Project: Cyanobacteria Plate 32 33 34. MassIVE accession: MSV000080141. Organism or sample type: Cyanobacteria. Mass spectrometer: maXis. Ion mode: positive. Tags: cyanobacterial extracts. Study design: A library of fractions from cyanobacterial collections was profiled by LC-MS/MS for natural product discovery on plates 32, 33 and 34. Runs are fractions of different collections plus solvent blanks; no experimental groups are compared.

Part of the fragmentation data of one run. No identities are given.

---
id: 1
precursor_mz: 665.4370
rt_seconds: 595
mz_array: [665.437,662.438,646.400,645.403,494.265,493.258,476.306,475.304,450.289,449.287,397.293,241.149,218.137,141.072]
intensity_array: [1000,59,70,58,42,161,61,162,88,308,54,41,42,37]

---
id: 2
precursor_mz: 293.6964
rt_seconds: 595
mz_array: [293.697,278.102,274.197,273.193,265.080,260.147,259.159,252.170,245.162,210.042,190.106,155.154,140.051,107.087]
intensity_array: [1000,38,74,164,75,36,42,39,66,47,44,53,36,49]

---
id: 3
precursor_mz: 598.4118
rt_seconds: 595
mz_array: [217.144,216.141,160.078]
intensity_array: [105,1000,41]

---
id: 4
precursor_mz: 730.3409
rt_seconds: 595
mz_array: [730.341,589.409,588.411,587.411,586.405,362.273,361.266,306.227,293.217,281.165,216.142,198.146,156.137,140.052]
intensity_array: [310,92,278,726,119,162,1000,459,130,106,585,88,123,108]

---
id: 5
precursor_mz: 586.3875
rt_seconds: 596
mz_array: [586.387,583.410,546.377,545.378,544.375,514.335,513.333,397.292,391.230,390.226,356.242,313.161,309.140,188.055]
intensity_array: [1000,18,56,91,278,13,52,16,13,28,31,26,14,13]

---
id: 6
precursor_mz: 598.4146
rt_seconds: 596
mz_array: [217.145,216.142,160.080]
intensity_array: [144,1000,56]

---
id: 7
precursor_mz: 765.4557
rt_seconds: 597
mz_array: [765.457,763.498,762.486,761.461,447.289,395.302,394.301,393.297,321.168,234.113,233.122,232.119,173.116,161.114]
intensity_array: [303,88,71,51,50,137,297,1000,100,84,115,898,55,67]

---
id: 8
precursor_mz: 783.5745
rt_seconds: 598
mz_array: [414.270,413.266,394.301,393.298,301.142]
intensity_array: [124,407,221,1000,51]

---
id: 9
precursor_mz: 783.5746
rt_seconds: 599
mz_array: [414.269,413.266,395.304,394.302,393.298,307.227,301.138]
intensity_array: [98,448,36,265,1000,38,40]

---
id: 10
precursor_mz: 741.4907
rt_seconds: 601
mz_array: [741.490,739.481,723.507,703.474,556.389,534.312,533.319,437.292,433.254,419.279,413.266,397.291,289.185,283.202]
intensity_array: [1000,61,45,76,41,48,46,50,44,58,46,67,45,41]

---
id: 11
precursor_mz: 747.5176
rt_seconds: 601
mz_array: [745.489,744.482,743.480,621.415,555.368,505.328,437.285,413.264,391.235,277.186,217.144,216.142,167.106,141.056]
intensity_array: [440,317,340,140,129,159,164,209,146,141,211,1000,158,166]

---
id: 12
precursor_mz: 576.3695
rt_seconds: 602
mz_array: [576.370,388.254,387.252,363.240,362.238,361.236,342.173,218.138,217.145,216.141,210.092]
intensity_array: [1000,83,224,13,86,378,13,20,22,62,16]
